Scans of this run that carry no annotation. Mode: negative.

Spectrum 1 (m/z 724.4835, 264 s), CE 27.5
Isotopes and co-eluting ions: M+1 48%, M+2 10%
91.973 24
129.028 10
249.880 10
546.084 10
724.484 100

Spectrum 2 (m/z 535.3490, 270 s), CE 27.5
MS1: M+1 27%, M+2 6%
54.942 23
75.991 25
89.025 100
91.972 57
91.978 63
214.026 33
235.813 27
335.032 27
449.794 32
502.780 29

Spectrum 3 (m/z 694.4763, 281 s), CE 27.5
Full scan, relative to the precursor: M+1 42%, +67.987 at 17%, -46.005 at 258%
91.976 100
107.914 30
132.955 23
136.837 29
181.134 28
198.243 31

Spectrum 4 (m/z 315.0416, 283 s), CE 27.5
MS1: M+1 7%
91.977 2
151.926 2
271.052 13
289.062 3
315.042 100

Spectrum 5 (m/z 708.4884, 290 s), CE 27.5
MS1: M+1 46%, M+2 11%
91.973 100
91.979 45
162.923 37
249.899 32
296.103 39
310.828 39
419.330 36
674.486 35

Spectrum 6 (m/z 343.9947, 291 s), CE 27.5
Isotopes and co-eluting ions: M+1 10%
81.113 5
91.973 17
91.979 10
103.921 21
104.929 8
118.007 6
139.952 6
158.964 9
167.964 7
212.027 8
227.985 17
245.997 9
256.016 47
274.025 6
300.005 100
343.995 74

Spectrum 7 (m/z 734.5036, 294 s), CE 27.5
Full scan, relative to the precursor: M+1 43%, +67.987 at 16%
51.008 7
66.959 7
91.973 15
112.987 16
161.175 9
657.526 12
734.504 100

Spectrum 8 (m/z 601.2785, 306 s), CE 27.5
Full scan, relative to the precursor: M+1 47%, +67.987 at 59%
91.976 8
465.305 100

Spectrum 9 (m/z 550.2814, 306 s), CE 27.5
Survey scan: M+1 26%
91.974 5
96.961 7
465.305 100
550.281 18

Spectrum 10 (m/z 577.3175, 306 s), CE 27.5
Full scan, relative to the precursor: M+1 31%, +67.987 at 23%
91.973 9
96.961 5
465.304 100
577.321 5

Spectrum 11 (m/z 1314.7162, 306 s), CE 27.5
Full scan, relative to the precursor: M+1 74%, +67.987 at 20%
91.062 30
91.977 100
257.850 39
306.082 81
397.339 40
625.928 48
804.547 41

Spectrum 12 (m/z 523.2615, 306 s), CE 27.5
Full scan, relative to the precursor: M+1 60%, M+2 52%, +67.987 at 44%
96.961 7
465.304 100
523.262 18

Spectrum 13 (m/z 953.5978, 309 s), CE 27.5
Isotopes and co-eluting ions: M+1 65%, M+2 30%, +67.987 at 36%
91.975 25
96.961 11
159.960 5
196.852 5
226.058 5
249.974 5
465.305 100
613.514 6
953.600 41

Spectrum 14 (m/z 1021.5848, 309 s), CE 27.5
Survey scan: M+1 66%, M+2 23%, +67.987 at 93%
71.976 19
91.974 88
91.980 23
243.989 22
465.303 100
622.822 20
953.599 88

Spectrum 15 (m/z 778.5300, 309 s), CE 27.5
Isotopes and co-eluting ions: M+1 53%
58.952 5
91.977 23
103.866 8
174.869 8
303.954 7
447.208 8
625.726 7
778.530 100

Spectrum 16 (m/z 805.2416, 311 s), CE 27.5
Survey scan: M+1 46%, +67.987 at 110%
56.958 10
63.978 11
73.097 12
85.950 11
91.973 42
92.104 12
150.974 11
256.894 14
419.274 13
465.304 100
533.291 19
626.127 13
705.517 14

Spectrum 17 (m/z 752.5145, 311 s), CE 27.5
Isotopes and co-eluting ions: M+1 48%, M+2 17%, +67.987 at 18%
91.973 12
91.979 9
93.013 5
132.113 7
172.050 5
279.812 5
360.901 6
490.952 7
501.839 6
752.514 100

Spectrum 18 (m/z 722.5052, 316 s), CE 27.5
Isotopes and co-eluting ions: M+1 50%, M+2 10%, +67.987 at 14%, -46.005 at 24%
51.504 4
59.652 3
66.690 4
80.282 5
91.974 17
714.561 6
722.505 100

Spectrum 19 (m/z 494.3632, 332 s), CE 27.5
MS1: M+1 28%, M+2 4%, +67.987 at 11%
54.931 5
91.974 15
103.925 7
134.140 5
319.781 6
366.788 6
433.307 7
494.361 100

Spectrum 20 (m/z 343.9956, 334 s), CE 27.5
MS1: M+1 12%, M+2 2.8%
73.108 9
91.976 31
103.921 25
104.930 12
131.171 8
225.833 10
227.984 17
245.994 22
248.772 11
256.015 45
300.005 100
343.995 61

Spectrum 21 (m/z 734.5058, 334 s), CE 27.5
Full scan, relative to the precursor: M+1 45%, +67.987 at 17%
91.974 24
227.063 6
296.012 6
564.108 8
718.013 7
734.506 100

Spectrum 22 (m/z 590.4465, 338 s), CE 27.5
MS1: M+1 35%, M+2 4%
67.010 3
74.928 4
91.973 7
91.978 7
287.331 4
350.234 8
365.342 15
590.447 100

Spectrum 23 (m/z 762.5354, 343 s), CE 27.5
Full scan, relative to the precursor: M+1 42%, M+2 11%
91.977 11
215.069 3
220.277 3
594.476 3
762.536 100

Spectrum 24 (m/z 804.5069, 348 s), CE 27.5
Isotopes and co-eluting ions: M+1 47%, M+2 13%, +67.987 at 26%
736.520 100

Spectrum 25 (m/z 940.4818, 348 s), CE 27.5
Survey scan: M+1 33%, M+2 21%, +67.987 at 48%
91.978 6
736.519 100

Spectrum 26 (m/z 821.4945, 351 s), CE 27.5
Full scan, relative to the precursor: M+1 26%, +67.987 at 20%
91.975 44
101.110 9
297.247 11
536.858 8
736.517 100

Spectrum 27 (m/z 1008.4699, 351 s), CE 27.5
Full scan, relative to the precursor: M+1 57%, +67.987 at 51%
91.975 15
426.764 5
736.522 100

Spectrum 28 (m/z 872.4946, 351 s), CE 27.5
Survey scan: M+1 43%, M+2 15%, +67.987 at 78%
91.976 6
736.520 100
736.651 4

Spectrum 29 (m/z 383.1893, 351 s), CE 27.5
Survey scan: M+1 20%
91.973 4
91.978 2
99.927 20
100.935 3
115.922 13
116.930 53
339.198 4
353.179 4
371.188 5
383.190 100

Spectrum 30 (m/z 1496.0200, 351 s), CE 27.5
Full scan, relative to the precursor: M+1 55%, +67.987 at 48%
214.124 11
736.521 100
863.267 12
939.599 12

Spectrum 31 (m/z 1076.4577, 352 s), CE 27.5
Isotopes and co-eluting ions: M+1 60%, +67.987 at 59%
91.972 18
91.979 17
112.987 8
116.036 6
190.038 6
220.860 6
736.519 100

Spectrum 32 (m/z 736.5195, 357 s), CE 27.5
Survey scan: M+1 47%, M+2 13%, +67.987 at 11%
91.974 2
93.049 1
430.364 1
472.874 1
731.004 1
736.520 100

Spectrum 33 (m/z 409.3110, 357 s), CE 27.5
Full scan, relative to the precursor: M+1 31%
55.024 2
91.976 7
143.997 3
162.901 2
409.312 100

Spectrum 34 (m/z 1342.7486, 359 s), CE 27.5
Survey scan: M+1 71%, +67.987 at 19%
123.033 14
158.047 16
306.083 100
709.086 18
1019.784 18
1035.664 21
1166.770 21
1342.755 76

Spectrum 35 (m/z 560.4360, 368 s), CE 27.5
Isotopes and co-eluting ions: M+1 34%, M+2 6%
91.976 2
136.151 1
277.318 1
552.841 1
560.436 100

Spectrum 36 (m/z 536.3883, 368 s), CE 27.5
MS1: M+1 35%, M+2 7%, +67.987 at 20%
65.930 5
68.916 6
78.960 28
87.951 7
91.977 17
140.013 90
245.981 6
339.328 12
383.287 6
402.462 6
506.747 6
536.388 100

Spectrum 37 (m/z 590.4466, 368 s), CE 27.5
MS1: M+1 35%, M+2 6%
60.990 1
91.088 2
91.975 5
120.108 2
244.904 2
529.285 2
590.447 100

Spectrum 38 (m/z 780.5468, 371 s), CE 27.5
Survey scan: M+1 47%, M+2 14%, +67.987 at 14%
54.958 3
60.025 3
91.978 6
106.876 4
271.011 4
302.677 4
780.548 100

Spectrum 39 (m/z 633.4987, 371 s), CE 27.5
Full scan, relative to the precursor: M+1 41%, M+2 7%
78.959 24
91.973 41
91.979 26
168.044 100
476.661 17
538.917 16
624.954 15
633.500 96

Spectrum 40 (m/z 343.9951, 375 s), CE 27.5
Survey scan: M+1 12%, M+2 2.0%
73.007 12
91.972 26
91.978 38
99.025 11
103.914 12
103.921 26
219.973 13
227.984 23
256.016 39
260.046 15
300.005 100
343.996 65

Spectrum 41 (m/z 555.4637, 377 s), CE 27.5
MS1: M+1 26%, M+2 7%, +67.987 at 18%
91.973 5
91.978 6
463.418 32
481.427 100
555.466 14

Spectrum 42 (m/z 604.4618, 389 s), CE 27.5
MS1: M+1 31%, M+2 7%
70.100 3
91.974 27
350.236 6
604.463 100

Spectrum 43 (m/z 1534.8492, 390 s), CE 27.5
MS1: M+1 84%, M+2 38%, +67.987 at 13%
110.959 70
290.088 100
1079.097 95

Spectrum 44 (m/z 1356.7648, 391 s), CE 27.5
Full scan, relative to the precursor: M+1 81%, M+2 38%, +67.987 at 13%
124.886 55
158.266 52
173.730 68
202.551 63
208.055 52
221.418 54
242.599 58
296.516 61
306.084 100

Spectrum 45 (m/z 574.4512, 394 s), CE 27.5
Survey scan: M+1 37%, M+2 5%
63.831 5
574.452 100

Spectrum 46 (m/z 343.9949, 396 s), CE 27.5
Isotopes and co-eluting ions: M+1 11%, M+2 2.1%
51.989 9
58.048 10
67.905 10
91.974 32
93.911 11
103.921 17
104.929 15
158.964 18
227.986 20
245.995 19
256.016 55
300.006 100
343.995 59

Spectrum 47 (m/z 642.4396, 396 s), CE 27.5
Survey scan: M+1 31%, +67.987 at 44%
66.973 5
91.977 20
107.951 6
574.452 100

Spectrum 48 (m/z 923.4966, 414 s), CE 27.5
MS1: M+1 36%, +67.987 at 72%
91.975 16
112.987 100
180.974 7

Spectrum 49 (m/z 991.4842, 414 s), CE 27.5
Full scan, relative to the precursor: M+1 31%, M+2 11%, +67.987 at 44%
91.975 17
98.089 5
112.987 100
151.052 5
180.974 22
216.758 5
248.962 10
460.868 5
549.170 6
636.490 7

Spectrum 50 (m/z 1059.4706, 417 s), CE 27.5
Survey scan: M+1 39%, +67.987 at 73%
91.973 41
91.979 24
106.894 14
112.987 100
127.850 13
180.975 29
203.215 13
248.962 19
249.166 12
317.952 12
470.500 16
567.770 13
648.317 17

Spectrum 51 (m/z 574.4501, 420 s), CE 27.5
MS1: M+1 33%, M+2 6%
54.910 2
77.053 2
91.975 6
210.794 2
242.767 2
248.941 2
543.229 2
574.452 100

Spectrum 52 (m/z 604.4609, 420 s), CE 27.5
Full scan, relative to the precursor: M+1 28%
59.091 2
69.892 2
91.975 10
95.987 2
133.850 2
158.105 2
509.265 2
604.463 100

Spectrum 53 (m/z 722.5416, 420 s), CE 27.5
168.044 6
199.171 78
227.202 100
255.233 44
662.472 11

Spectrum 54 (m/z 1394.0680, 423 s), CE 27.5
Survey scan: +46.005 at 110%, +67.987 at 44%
150.385 41
171.679 39
186.903 38
659.514 100
716.162 41

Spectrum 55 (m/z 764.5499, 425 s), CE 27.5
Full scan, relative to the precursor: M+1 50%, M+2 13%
84.954 5
91.973 2
147.015 1
209.768 1
303.233 5
403.880 1
438.162 1
764.551 100

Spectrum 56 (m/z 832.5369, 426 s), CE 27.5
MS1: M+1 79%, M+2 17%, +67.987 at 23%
91.975 26
96.085 7
117.977 5
293.840 6
764.551 100

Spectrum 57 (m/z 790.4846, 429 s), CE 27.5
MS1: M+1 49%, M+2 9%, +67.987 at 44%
89.025 43
91.977 74
108.993 15
112.987 100
136.917 16
181.892 18
286.157 18
334.207 18
744.703 22
761.067 18

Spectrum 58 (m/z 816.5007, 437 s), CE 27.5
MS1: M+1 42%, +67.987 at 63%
91.974 74
112.987 100
112.994 16
225.117 17
255.235 17
293.213 27
357.145 24
407.416 19
441.897 17

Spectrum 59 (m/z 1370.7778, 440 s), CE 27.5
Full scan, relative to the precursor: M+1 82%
111.017 92
269.799 89
362.718 97
528.383 99
563.101 99
625.386 100

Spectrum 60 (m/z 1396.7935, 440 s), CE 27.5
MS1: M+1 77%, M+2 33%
132.340 44
158.686 45
236.647 42
306.084 91
1396.786 100

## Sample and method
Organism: Mus musculus
Mass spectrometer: Thermo Q Exactive Orbitrap
Sample: medium: linoleic acid-enriched diet; treatment: dimethyl fumarate; material: blood plasma; chromatography: Reversed phase; Thermo Acclaim C30 (150 x 2.1mm,3um); diet: LA; sample source: Plasma
Project: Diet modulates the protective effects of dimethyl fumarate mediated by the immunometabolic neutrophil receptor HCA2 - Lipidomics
